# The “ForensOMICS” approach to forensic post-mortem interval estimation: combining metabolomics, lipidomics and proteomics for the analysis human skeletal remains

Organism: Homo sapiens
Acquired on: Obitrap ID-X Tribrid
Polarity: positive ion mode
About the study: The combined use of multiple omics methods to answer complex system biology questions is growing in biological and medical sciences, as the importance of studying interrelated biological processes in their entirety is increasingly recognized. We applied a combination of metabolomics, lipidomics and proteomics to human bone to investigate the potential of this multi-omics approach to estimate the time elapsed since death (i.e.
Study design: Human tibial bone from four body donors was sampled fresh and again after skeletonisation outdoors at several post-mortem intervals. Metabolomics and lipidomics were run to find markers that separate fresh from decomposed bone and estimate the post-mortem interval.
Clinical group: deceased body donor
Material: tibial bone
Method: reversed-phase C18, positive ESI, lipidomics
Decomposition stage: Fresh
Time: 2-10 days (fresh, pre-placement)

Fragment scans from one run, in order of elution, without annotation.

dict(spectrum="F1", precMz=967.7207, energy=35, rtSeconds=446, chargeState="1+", peaks=[(967.7203, 100), (879.6325, 77), (949.7114, 32), (655.4928, 15), (335.2197, 12), (727.5112, 8), (714.5062, 6), (597.3774, 6), (827.6019, 5), (797.5897, 5), (685.4667, 4), (878.6179, 4), (798.5992, 4), (867.6360, 3)])

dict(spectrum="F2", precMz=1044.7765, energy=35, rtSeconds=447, peaks=[(1044.7750, 100), (956.6836, 93), (445.8470, 33), (150.0738, 22), (131.1066, 21), (115.9527, 20)])

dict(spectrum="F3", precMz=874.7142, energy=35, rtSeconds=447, peaks=[(754.5915, 100), (184.0735, 65), (571.5252, 36), (575.4996, 36), (695.5200, 36), (533.4198, 27), (262.7407, 25), (561.4529, 25), (369.7000, 25), (768.4810, 24), (830.8967, 23), (338.0454, 22), (597.8325, 20), (146.8970, 17)])

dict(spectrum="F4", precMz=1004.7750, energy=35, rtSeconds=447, peaks=[(1004.7635, 100), (615.4989, 61), (277.2162, 44), (493.3901, 44), (702.1996, 35), (334.9054, 33), (263.2536, 32), (961.4639, 32), (491.3739, 31), (385.0302, 30), (180.8583, 27), (153.9816, 26), (168.1669, 26), (109.1016, 21)])

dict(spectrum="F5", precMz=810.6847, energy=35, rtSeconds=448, peaks=[(184.0737, 100), (125.0000, 6)])

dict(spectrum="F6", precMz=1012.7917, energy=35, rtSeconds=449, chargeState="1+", peaks=[(921.7976, 100), (627.7910, 92), (813.4734, 92), (644.0538, 92), (269.1154, 88), (503.3414, 87), (477.5735, 85), (319.2101, 84), (194.9627, 83), (121.1011, 73), (137.0964, 71), (172.8169, 69), (144.9865, 66), (125.1283, 64)])

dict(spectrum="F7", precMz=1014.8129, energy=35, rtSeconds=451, peaks=[(575.5067, 100), (484.5579, 99), (811.1328, 92), (608.3031, 90), (631.3973, 85), (672.8016, 85), (838.4874, 80), (376.8957, 78), (109.1012, 78), (339.1766, 77), (170.0004, 67), (105.0703, 60), (170.8809, 60), (126.1162, 59)])

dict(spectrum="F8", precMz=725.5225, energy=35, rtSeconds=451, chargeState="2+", peaks=[(133.0860, 100), (177.1123, 63), (173.4563, 47), (173.4659, 39), (147.3526, 36), (147.3633, 26), (341.3416, 20), (199.6273, 18), (147.3729, 16), (221.1388, 16), (147.3428, 15), (294.6451, 15), (380.8603, 15), (147.3343, 14)])

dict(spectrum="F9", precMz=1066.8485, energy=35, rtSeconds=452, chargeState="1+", peaks=[(667.0792, 100), (360.8071, 96), (632.5807, 89), (230.1853, 77), (204.1289, 66), (125.9366, 59), (110.9475, 48)])

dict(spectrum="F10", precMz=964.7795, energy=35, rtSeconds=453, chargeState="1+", peaks=[(277.2168, 100), (589.4861, 99), (615.5004, 89), (109.1012, 87), (133.0859, 86), (493.3903, 77), (617.5127, 77), (121.1014, 68), (895.7288, 60), (261.2221, 58), (105.0699, 57), (133.1016, 50), (151.1120, 50), (177.1124, 48)])

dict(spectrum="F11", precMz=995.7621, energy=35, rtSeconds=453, peaks=[(995.7478, 100), (277.2170, 29), (322.2284, 29), (215.1929, 26), (618.5157, 24), (915.4489, 24), (777.0109, 24), (121.1013, 23), (147.1168, 22), (99.1106, 15), (107.0852, 15), (99.0649, 14)])

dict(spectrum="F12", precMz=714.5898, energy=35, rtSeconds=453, peaks=[(367.3399, 100), (283.2654, 70), (521.4601, 52), (497.3849, 49), (235.9791, 34), (259.1707, 33), (150.1881, 28), (340.3872, 27), (101.0381, 24)])

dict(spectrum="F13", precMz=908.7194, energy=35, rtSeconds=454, peaks=[(133.0862, 100), (95.0856, 75), (461.1162, 72), (301.2147, 72), (654.4794, 69), (316.9353, 63), (277.2184, 61), (177.1119, 60), (301.2666, 56), (165.8979, 55), (229.1060, 54), (135.1171, 54), (166.0361, 53), (109.1013, 53)])

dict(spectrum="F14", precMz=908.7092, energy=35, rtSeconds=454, peaks=[(908.7027, 100), (95.0855, 11), (133.0859, 10), (109.1012, 9), (388.0731, 7), (391.8981, 7), (823.1299, 7), (452.5394, 7), (201.1852, 7), (489.7802, 6), (145.9961, 6), (121.1013, 6), (107.0857, 5), (105.0697, 5)])

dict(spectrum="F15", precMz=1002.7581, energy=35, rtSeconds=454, peaks=[(1002.7587, 100), (984.7562, 28), (914.6760, 23), (652.6667, 15), (465.3588, 15), (327.0152, 14), (109.1012, 10), (114.8723, 8)])

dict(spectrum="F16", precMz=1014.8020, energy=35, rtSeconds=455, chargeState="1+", peaks=[(1014.8021, 100), (277.2172, 77), (492.0667, 68), (885.1281, 62), (517.7542, 62), (412.7607, 56), (121.1007, 53), (232.7615, 50), (293.1149, 49), (107.0857, 49), (180.0350, 48), (145.1008, 48), (186.1499, 47), (149.1326, 46)])

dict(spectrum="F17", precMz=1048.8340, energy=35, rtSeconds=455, peaks=[(309.2795, 100), (615.4988, 43), (1048.8187, 25), (277.2163, 21), (627.4632, 13), (754.3405, 11), (1047.1268, 11), (612.2408, 10), (327.2268, 10), (723.4850, 9), (182.1663, 9), (462.2912, 8), (166.9911, 8), (117.9685, 6)])

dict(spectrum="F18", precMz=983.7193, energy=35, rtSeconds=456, peaks=[(983.7272, 100), (965.7015, 19), (895.6155, 10), (762.7250, 10), (789.3898, 10), (233.1917, 10), (271.2220, 9), (737.7064, 9), (391.6796, 9), (507.4014, 9), (443.0525, 8), (244.1389, 8), (179.1818, 8), (109.1011, 8)])

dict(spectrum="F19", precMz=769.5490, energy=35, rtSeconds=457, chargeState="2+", peaks=[(133.0860, 100), (173.4601, 87), (177.1122, 51), (221.1387, 29), (769.5487, 26), (341.3417, 15), (1125.8234, 12), (1004.6275, 10), (265.1650, 9), (899.5432, 9), (576.5048, 9), (761.5349, 9), (199.1247, 9), (1168.8416, 8)])

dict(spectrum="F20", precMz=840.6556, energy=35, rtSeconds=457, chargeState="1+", peaks=[(95.0854, 100), (303.9881, 67), (330.9039, 67), (496.3570, 65), (427.0259, 65), (109.1013, 64), (827.5872, 64), (326.9588, 63), (407.1826, 60), (192.2051, 59), (386.1555, 57), (394.3951, 56), (119.1184, 49), (142.1782, 44)])

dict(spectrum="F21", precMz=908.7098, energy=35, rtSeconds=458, peaks=[(908.7032, 100), (133.0861, 9), (215.8679, 8), (109.1011, 8), (354.7361, 7), (482.9630, 7), (95.0857, 7), (283.2634, 7), (224.1449, 7), (373.1628, 7), (657.9967, 6), (263.9714, 6), (224.0869, 6), (218.7975, 6)])

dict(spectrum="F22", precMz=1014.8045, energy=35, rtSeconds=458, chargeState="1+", peaks=[(1014.7946, 100), (277.2163, 41), (589.4832, 38), (575.5007, 38), (613.4852, 35), (467.3749, 35), (869.7265, 31), (533.1913, 27), (109.1013, 27), (491.0663, 25), (149.1328, 23), (488.4214, 23), (227.1998, 22), (105.0702, 22)])

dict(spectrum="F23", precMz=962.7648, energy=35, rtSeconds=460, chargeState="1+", peaks=[(601.5212, 100), (109.1012, 99), (615.5005, 90), (121.1012, 86), (613.4839, 79), (493.3917, 76), (277.2170, 69), (575.5040, 66), (133.0861, 65), (629.4781, 65), (339.2903, 61), (293.2117, 60), (133.1012, 60), (135.1169, 59)])

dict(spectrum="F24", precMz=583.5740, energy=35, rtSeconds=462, peaks=[(264.2692, 100), (520.5099, 51), (548.4767, 22), (282.2798, 16), (252.2692, 9), (502.4997, 8), (283.2830, 6), (285.2432, 5), (95.0857, 4), (89.0599, 4), (81.0701, 4), (286.2466, 4), (338.2783, 3)])

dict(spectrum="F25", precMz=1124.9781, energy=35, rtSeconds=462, peaks=[(560.5023, 100), (587.4658, 28), (133.0859, 7), (177.1123, 5), (1107.8015, 4), (341.3421, 3)])

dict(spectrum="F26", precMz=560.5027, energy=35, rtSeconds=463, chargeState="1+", peaks=[(560.5021, 100), (173.4624, 2)])

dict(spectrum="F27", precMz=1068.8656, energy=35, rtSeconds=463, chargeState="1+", peaks=[(1002.9689, 100), (637.9017, 95), (985.7812, 82), (220.9793, 78), (325.4001, 78), (177.8686, 73), (135.0551, 70), (128.9621, 60)])

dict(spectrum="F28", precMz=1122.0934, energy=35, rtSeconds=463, peaks=[(264.2692, 100), (521.5143, 52), (520.5108, 49), (265.2726, 38), (252.2693, 11), (282.2800, 11), (283.2831, 5), (503.5044, 5), (502.5006, 3), (256.2634, 3)])

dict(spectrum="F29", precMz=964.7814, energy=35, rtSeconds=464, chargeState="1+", peaks=[(601.5203, 100), (573.4880, 94), (135.1170, 94), (493.3906, 93), (109.1012, 86), (617.5159, 82), (615.4996, 76), (293.2118, 73), (491.3746, 72), (589.4841, 69), (107.0855, 64), (121.1013, 61), (277.2166, 60), (613.4839, 60)])

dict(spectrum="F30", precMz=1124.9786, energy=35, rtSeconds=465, peaks=[(560.5020, 100), (587.4656, 28), (133.0860, 9), (177.1124, 5), (1107.7952, 4)])

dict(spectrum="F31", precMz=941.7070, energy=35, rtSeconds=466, peaks=[(853.6172, 100), (941.7060, 100), (923.6925, 17), (811.5748, 14), (723.4826, 14), (835.6044, 13), (825.5875, 11), (699.4825, 11), (627.4621, 9), (765.5283, 8), (685.4626, 8), (576.5055, 6), (769.5609, 6), (643.4615, 6)])

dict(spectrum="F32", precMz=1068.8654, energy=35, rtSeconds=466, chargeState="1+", peaks=[(1068.8647, 100), (971.2293, 72), (283.2636, 69), (844.5278, 66), (406.0750, 64), (525.4660, 64), (510.1700, 63), (485.3497, 61), (651.1646, 54), (136.8777, 53), (304.3574, 53), (262.0103, 51), (145.1248, 49), (132.8506, 39)])

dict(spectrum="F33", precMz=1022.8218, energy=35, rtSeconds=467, peaks=[(493.3911, 100), (277.2165, 94), (617.5116, 76), (589.4826, 74), (615.4987, 65), (627.4612, 62), (135.1167, 57), (759.3254, 52), (109.1011, 51), (314.8839, 49), (200.7957, 42), (168.1213, 38), (184.9442, 37), (121.1014, 32)])

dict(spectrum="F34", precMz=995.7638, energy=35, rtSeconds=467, peaks=[(977.7363, 100), (598.4064, 84), (277.2162, 82), (907.6656, 80), (480.9855, 74), (602.5258, 74), (121.1012, 72), (691.2652, 71), (460.1169, 69), (632.9668, 69), (660.1224, 67), (291.0102, 67), (242.0231, 66), (230.1811, 64)])

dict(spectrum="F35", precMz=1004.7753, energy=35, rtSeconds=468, peaks=[(309.2794, 100), (1004.7869, 51), (277.2166, 19), (615.5001, 18), (505.3541, 9), (493.3896, 8), (109.1014, 6), (916.6938, 4), (119.0857, 4), (511.8955, 4), (824.8857, 4), (888.6582, 4), (545.3829, 4), (314.3408, 4)])

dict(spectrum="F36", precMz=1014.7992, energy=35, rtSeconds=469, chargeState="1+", peaks=[(657.5593, 100), (947.7122, 100), (575.5063, 95), (634.1556, 90), (370.3789, 88), (543.3220, 83), (119.0856, 80), (509.8649, 76), (480.7602, 75), (227.2018, 75), (109.1013, 60)])

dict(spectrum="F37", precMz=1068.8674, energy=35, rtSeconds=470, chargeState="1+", peaks=[(991.7815, 100), (634.6342, 85), (420.8585, 83), (466.0058, 82), (512.3383, 78), (472.7458, 76), (129.0607, 63), (152.0767, 62), (112.0650, 51)])

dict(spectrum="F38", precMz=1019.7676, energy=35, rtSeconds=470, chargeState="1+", peaks=[(1019.7675, 100), (922.1273, 12), (111.0918, 11), (360.1625, 10), (121.1016, 9), (165.1166, 9), (154.8169, 8), (109.9782, 7)])

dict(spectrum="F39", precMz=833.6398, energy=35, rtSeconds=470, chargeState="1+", peaks=[(833.6422, 100), (89.0597, 83), (576.5073, 56), (133.0860, 49), (529.0784, 39), (184.0739, 39), (602.5248, 37), (258.8963, 33), (296.7263, 30), (191.9848, 28), (137.0107, 24), (116.9583, 21)])

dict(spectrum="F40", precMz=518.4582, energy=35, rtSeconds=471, peaks=[(89.0598, 100), (151.0967, 92), (133.0860, 65), (409.4850, 52), (87.0442, 49), (85.1010, 49), (514.9974, 48), (96.9144, 47), (431.0920, 47), (382.4087, 47), (121.0684, 42)])

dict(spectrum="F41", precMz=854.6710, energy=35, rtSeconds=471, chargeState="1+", peaks=[(495.4434, 100), (601.5216, 87), (204.1864, 62), (210.7914, 60), (125.0965, 53), (123.0132, 46), (94.9832, 42), (111.0845, 42)])

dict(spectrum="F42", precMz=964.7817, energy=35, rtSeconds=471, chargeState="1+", peaks=[(277.2167, 100), (121.1012, 96), (109.1012, 87), (573.4885, 85), (507.4059, 85), (589.4842, 76), (493.3889, 71), (617.5153, 68), (135.1170, 62), (601.5197, 61), (105.0700, 57), (828.6730, 54), (151.1119, 54), (147.1169, 53)])

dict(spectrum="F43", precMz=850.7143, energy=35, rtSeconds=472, peaks=[(109.1014, 100), (95.0857, 75), (575.5026, 65), (797.6329, 58), (313.2756, 55), (93.0700, 52), (393.3042, 48), (163.0297, 47), (332.2234, 47), (448.8716, 47), (214.9372, 38), (107.0858, 38), (135.1170, 35), (117.0700, 34)])

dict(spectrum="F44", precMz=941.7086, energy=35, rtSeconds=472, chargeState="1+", peaks=[(853.6172, 100), (765.5294, 78), (941.7056, 48), (835.6071, 42), (923.6951, 17), (541.3879, 14), (753.5308, 11), (629.4761, 11), (644.4625, 8), (335.2201, 7), (781.5236, 7), (611.4659, 6), (823.6081, 6), (597.3777, 6)])

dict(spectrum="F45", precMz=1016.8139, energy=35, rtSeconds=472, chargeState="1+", peaks=[(537.3168, 100), (1016.7998, 100), (131.0858, 99), (301.1575, 98), (238.7962, 94), (147.8593, 78), (162.1060, 77), (109.1013, 67), (105.0703, 60), (104.1255, 53)])

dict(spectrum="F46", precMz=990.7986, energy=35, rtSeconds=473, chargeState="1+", peaks=[(600.5081, 100), (135.1170, 95), (277.2166, 87), (894.7266, 80), (615.5025, 78), (534.4260, 74), (105.0700, 73), (855.6932, 72), (131.0856, 70), (616.5047, 69), (119.0856, 69), (611.4672, 68), (612.4714, 67), (602.5225, 66)])

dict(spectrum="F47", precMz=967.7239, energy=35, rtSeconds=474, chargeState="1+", peaks=[(880.6367, 100), (792.5485, 78), (862.6262, 39), (791.5444, 19), (950.7150, 19), (568.4059, 14), (879.6331, 14), (780.5487, 13), (567.4036, 9), (808.5438, 8), (335.2202, 7), (932.7022, 7), (656.4976, 7), (850.6279, 6)])

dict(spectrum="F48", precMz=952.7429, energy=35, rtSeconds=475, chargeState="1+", peaks=[(657.5053, 100), (109.1012, 99), (95.0855, 84), (949.7481, 76), (257.0127, 68), (121.1012, 64), (208.1870, 63), (157.1112, 61), (151.1144, 61), (133.0862, 54), (133.1008, 49)])

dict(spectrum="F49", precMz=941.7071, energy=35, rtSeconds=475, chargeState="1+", peaks=[(853.6171, 100), (765.5295, 74), (941.7050, 45), (835.6081, 34), (541.3880, 14), (923.6942, 14), (629.4777, 11), (753.5309, 9), (335.2208, 7), (644.4617, 6), (735.5161, 6), (279.0930, 6), (509.2893, 6), (701.4993, 5)])

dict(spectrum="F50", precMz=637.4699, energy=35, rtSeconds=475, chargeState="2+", peaks=[(639.4971, 100)])

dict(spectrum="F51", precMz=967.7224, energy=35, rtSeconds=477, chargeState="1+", peaks=[(879.6335, 100), (791.5450, 73), (861.6232, 40), (967.7209, 33), (949.7120, 17), (567.4029, 13), (727.5140, 11), (655.4927, 11), (779.5461, 9), (807.5392, 8), (335.2202, 7), (931.7014, 6), (761.5347, 6), (849.6215, 6)])

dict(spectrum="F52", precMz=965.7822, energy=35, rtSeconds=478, peaks=[(109.1012, 100), (896.7352, 89), (880.7407, 87), (494.3921, 79), (107.0856, 76), (105.0700, 74), (147.1170, 67), (261.2223, 66), (133.1014, 66), (135.1170, 66), (119.0857, 63), (161.1327, 60), (277.2170, 58), (173.1329, 57)])

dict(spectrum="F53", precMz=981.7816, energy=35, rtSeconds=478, peaks=[(739.4434, 100), (591.5042, 87), (844.5363, 87), (310.0413, 79), (492.3807, 78), (416.8380, 77), (685.7750, 77), (184.9816, 75), (229.0919, 74), (202.0147, 73), (267.7159, 72), (227.9738, 69), (130.1215, 57), (109.1012, 54)])

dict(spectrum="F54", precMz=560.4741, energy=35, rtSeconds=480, peaks=[(117.0604, 100), (168.9864, 92), (94.0566, 89), (409.7962, 81), (120.9312, 79), (113.0089, 78), (98.8796, 78)])

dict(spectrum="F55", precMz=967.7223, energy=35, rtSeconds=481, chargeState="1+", peaks=[(879.6327, 100), (861.6229, 40), (967.7206, 40), (727.5144, 31), (949.7107, 24), (739.5145, 17), (791.5457, 15), (766.6099, 14), (655.4918, 14), (709.5042, 13), (567.4042, 12), (335.2205, 11), (710.5114, 10), (637.4818, 8)])

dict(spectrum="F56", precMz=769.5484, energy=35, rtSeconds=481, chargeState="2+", peaks=[(133.0860, 100), (173.4648, 86), (173.4552, 66), (177.1125, 54), (221.1388, 42), (184.0736, 41), (769.5493, 33), (199.1258, 19), (175.0967, 15), (341.3427, 14), (761.5379, 14), (1004.6291, 11), (131.0701, 11), (348.5951, 10)])

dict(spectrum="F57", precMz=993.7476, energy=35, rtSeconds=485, peaks=[(993.7436, 100), (133.0861, 24), (905.6454, 19), (576.5071, 16), (109.1012, 16), (618.5118, 15), (177.1122, 15), (601.5173, 14), (896.7335, 14), (135.1171, 14), (277.2168, 14), (975.7260, 13), (478.3668, 12), (528.5069, 12)])

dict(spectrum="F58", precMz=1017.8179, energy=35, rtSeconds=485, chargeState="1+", peaks=[(941.2609, 100), (481.5749, 97), (233.7550, 92), (320.9409, 82), (355.2821, 81), (297.0177, 77), (162.1344, 74), (135.9786, 55), (107.9355, 46)])

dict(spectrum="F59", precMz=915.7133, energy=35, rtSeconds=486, peaks=[(574.4909, 100), (449.8940, 91), (279.7985, 90), (897.6881, 87), (288.8621, 84), (200.9142, 81), (367.6609, 79), (225.9478, 75), (221.2611, 75), (166.8168, 72), (95.0855, 60), (143.8395, 59), (133.0864, 58), (97.9050, 52)])

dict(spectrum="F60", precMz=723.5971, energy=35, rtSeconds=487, peaks=[(452.3475, 100), (95.0860, 96), (518.8278, 84), (223.7971, 79), (319.3232, 75), (555.9039, 74), (111.9885, 72), (276.8950, 72)])

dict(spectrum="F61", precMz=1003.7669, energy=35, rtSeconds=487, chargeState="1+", peaks=[(615.4998, 100), (135.1171, 100), (577.5170, 92), (406.4280, 88), (601.5207, 80), (617.1161, 80), (427.1500, 72), (883.8046, 71), (575.5027, 70), (410.7451, 66), (379.2784, 65), (161.1331, 64), (303.2642, 64), (253.1396, 63)])

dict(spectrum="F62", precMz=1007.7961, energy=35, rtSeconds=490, peaks=[(548.4053, 100), (989.6349, 82), (345.0258, 80), (506.8574, 76), (568.9562, 75), (359.4449, 73), (161.1324, 73), (450.4371, 71), (152.0707, 71), (130.8367, 58), (109.1014, 53), (121.1013, 51), (104.9349, 38)])

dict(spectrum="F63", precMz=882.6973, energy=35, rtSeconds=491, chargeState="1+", peaks=[(882.6869, 100), (95.0855, 41), (601.5209, 33), (109.1011, 32), (313.2724, 29), (577.5201, 27), (119.0856, 25), (591.0599, 25), (493.3897, 25), (470.1955, 24), (245.2289, 23), (209.8702, 22), (346.3690, 22), (140.0327, 21)])

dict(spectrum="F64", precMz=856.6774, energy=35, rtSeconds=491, peaks=[(577.5156, 100), (121.1015, 79), (495.4423, 65), (641.5765, 57), (152.1292, 54), (103.1297, 44), (114.0130, 43), (112.1430, 43), (96.0945, 36), (101.9735, 35), (108.8534, 35), (107.0858, 32), (94.9938, 29), (98.8731, 27)])

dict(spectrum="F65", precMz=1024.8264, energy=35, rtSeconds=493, peaks=[(311.2958, 100), (283.2622, 83), (601.5218, 74), (495.4055, 73), (392.9748, 64), (667.3251, 63), (652.2466, 62), (131.0854, 60), (751.6489, 59), (221.9035, 58), (383.4120, 57), (161.1328, 55), (170.7999, 53), (232.9789, 52)])

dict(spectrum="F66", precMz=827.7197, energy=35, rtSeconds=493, peaks=[(604.5399, 100), (184.0739, 50), (827.7140, 50), (509.3507, 47), (339.2903, 47), (227.1274, 37), (578.5186, 37), (95.0856, 36), (340.2928, 34), (426.7780, 34), (230.0638, 30), (238.8629, 29), (510.8176, 29), (216.8907, 27)])

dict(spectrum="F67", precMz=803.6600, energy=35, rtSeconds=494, peaks=[(184.0736, 100), (348.0890, 28), (643.9025, 27), (435.6967, 27), (444.4650, 27), (209.2267, 26), (268.1893, 22), (286.1436, 21), (164.8371, 20), (156.9251, 20), (153.1047, 18), (109.1008, 18)])

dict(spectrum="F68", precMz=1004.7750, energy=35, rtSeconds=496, peaks=[(1004.7751, 100), (601.5188, 94), (109.1015, 66), (577.5223, 64), (135.1168, 59), (641.4799, 56), (119.0856, 55), (484.1133, 55), (405.8593, 55), (699.8343, 52), (353.8616, 50), (339.2909, 49), (721.8990, 49), (336.6932, 46)])

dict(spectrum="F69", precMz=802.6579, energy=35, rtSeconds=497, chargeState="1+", peaks=[(184.0737, 100), (124.9998, 3)])

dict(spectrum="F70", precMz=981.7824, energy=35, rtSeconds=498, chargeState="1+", peaks=[(575.5036, 100), (901.7348, 95), (603.5343, 71), (601.5182, 71), (109.1013, 70), (493.3910, 54), (242.3008, 51), (360.7574, 50), (135.1174, 43), (121.1014, 39), (117.0697, 38), (159.1832, 38), (131.1315, 34), (129.0703, 34)])

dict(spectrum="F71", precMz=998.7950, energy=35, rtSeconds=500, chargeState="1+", peaks=[(415.4296, 100), (426.4984, 99), (882.9284, 96), (909.8689, 96), (576.5043, 94), (570.0579, 91), (324.7494, 90), (465.7021, 90), (564.4013, 87), (255.8747, 87), (146.8474, 65), (109.1011, 63)])

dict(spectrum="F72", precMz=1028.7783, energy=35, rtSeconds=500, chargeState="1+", peaks=[(1028.7716, 100), (603.5338, 36), (601.5214, 36), (619.3989, 33), (625.5911, 30), (168.1523, 19), (138.0873, 18)])

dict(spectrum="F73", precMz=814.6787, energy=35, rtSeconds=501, peaks=[(184.0738, 100), (185.0772, 32), (186.0782, 16), (125.0000, 8), (133.0862, 3), (89.0597, 3)])

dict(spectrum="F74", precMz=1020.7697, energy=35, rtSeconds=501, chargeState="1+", peaks=[(111.0918, 100), (277.2164, 94), (493.3898, 73), (532.9406, 73), (840.6168, 71), (827.1968, 70), (339.2917, 69), (486.8745, 67), (851.8185, 66), (916.0131, 65), (310.6665, 65), (300.1893, 61), (391.0067, 60), (301.8676, 55)])

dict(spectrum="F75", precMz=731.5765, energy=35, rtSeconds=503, peaks=[(731.5862, 100), (184.0750, 37), (89.0605, 19), (133.0865, 10), (177.1140, 7), (95.0863, 7), (567.7322, 7), (587.9764, 6), (127.8469, 6), (264.9209, 6)])

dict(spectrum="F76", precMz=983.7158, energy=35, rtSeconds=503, peaks=[(983.7235, 100), (902.7313, 16), (811.6049, 10), (576.5057, 10), (288.1854, 9), (264.8407, 9), (867.4326, 9), (916.5031, 9), (248.9286, 8), (313.0095, 7), (191.1883, 7), (109.1015, 5), (121.8870, 5)])

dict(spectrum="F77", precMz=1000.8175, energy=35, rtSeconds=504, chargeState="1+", peaks=[(903.7481, 100), (575.5048, 78), (339.2918, 57), (577.5190, 51), (601.5203, 51), (977.4912, 47), (529.1272, 45), (121.1014, 43), (473.8196, 40), (151.1120, 39), (237.9902, 38), (109.1011, 36), (135.1169, 32), (153.8189, 32)])

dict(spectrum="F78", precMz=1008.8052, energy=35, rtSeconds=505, peaks=[(601.5196, 100), (133.0861, 94), (991.7122, 86), (117.0909, 62), (177.1123, 59), (619.5281, 57), (617.5080, 56), (221.1385, 51), (757.9765, 50), (589.6326, 48), (923.5443, 46), (542.8201, 45), (218.0141, 43), (393.7912, 41)])

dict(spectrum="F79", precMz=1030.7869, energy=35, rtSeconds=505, peaks=[(1030.7974, 100), (603.5339, 49), (764.6295, 38), (326.3299, 34), (577.5171, 33), (488.8782, 31), (445.5205, 28), (109.1012, 27), (443.4489, 26), (197.1332, 23), (119.0816, 19)])

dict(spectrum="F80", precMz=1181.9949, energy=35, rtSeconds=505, peaks=[(615.4965, 100), (589.4808, 54), (615.4396, 6), (921.6473, 3)])

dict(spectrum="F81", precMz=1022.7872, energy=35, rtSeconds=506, peaks=[(111.0918, 100), (577.5181, 70), (617.5147, 64), (603.5375, 63), (339.2905, 52), (1022.7814, 48), (561.0671, 43), (444.2630, 43), (629.6178, 42), (493.3922, 41), (523.1028, 40), (135.1171, 38), (491.3795, 36), (162.8075, 30)])

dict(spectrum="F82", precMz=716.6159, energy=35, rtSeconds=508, peaks=[(369.3560, 100), (147.1182, 11), (161.1340, 11), (89.0604, 10), (133.0871, 9), (109.1021, 7), (135.1180, 6), (95.0863, 6), (175.1497, 5), (241.2186, 4), (149.1338, 4), (97.1019, 4), (215.1815, 4), (243.2130, 4)])

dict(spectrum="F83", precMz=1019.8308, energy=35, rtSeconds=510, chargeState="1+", peaks=[(603.5334, 100), (737.4966, 93), (717.9684, 80), (246.7629, 74), (329.7660, 70), (107.0857, 57), (111.0919, 57), (159.0671, 54), (135.1168, 50), (114.0858, 39)])

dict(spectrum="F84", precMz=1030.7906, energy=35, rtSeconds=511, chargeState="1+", peaks=[(901.6755, 100), (417.4005, 82), (162.1868, 71), (111.0919, 63), (169.9397, 61), (117.0700, 60), (144.0092, 56), (133.1721, 54), (135.9221, 51), (121.1015, 41)])

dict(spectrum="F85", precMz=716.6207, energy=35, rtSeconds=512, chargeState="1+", peaks=[(369.3560, 100), (161.1340, 10), (147.1182, 10), (135.1180, 7), (109.1021, 6), (95.0863, 5), (175.1497, 5), (149.1339, 4), (243.2131, 4), (215.1815, 3), (203.1814, 3), (369.3283, 3), (233.2286, 3)])

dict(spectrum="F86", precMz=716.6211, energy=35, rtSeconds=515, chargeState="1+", peaks=[(369.3560, 100), (147.1181, 11), (161.1339, 10), (135.1180, 6), (109.1021, 6), (95.0863, 6), (175.1497, 6), (149.1339, 4), (243.2130, 4), (369.3279, 3), (215.1813, 3)])

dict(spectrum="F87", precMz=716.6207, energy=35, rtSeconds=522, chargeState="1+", peaks=[(369.3559, 100), (161.1338, 10), (147.1181, 10), (89.0604, 7), (135.1180, 7), (95.0863, 6), (109.1020, 6), (133.0871, 5), (243.2130, 5), (149.1339, 4), (175.1496, 4), (215.1814, 3), (259.2442, 3), (123.1179, 3)])

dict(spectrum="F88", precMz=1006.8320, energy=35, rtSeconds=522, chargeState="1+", peaks=[(782.5697, 100), (445.7899, 93), (207.8098, 91), (684.3026, 85), (264.0806, 83), (109.1015, 75), (330.7780, 73), (126.0713, 53), (111.9905, 48)])

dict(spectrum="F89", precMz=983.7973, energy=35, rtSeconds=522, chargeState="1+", peaks=[(930.7642, 100), (937.6956, 98), (795.6143, 90), (604.5425, 83), (829.3873, 73), (109.1017, 71), (347.9107, 67), (571.4419, 66), (286.9162, 63), (326.3034, 62), (299.0614, 59), (121.1010, 59), (223.9268, 58), (252.8494, 53)])

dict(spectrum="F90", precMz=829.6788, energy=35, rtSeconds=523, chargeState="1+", peaks=[(184.0737, 100), (502.3641, 16), (503.3766, 13), (504.3794, 10), (501.3601, 10), (606.5566, 8), (532.4112, 7), (124.9999, 5), (574.4929, 5), (602.5241, 5), (558.4252, 4), (221.1552, 4), (95.0856, 4), (340.2946, 4)])

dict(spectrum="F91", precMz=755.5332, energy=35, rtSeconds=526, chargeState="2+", peaks=[(757.5577, 100), (173.4601, 28), (475.3022, 8), (625.5145, 7), (616.6003, 5), (484.3690, 4), (603.5301, 3), (501.3560, 3)])
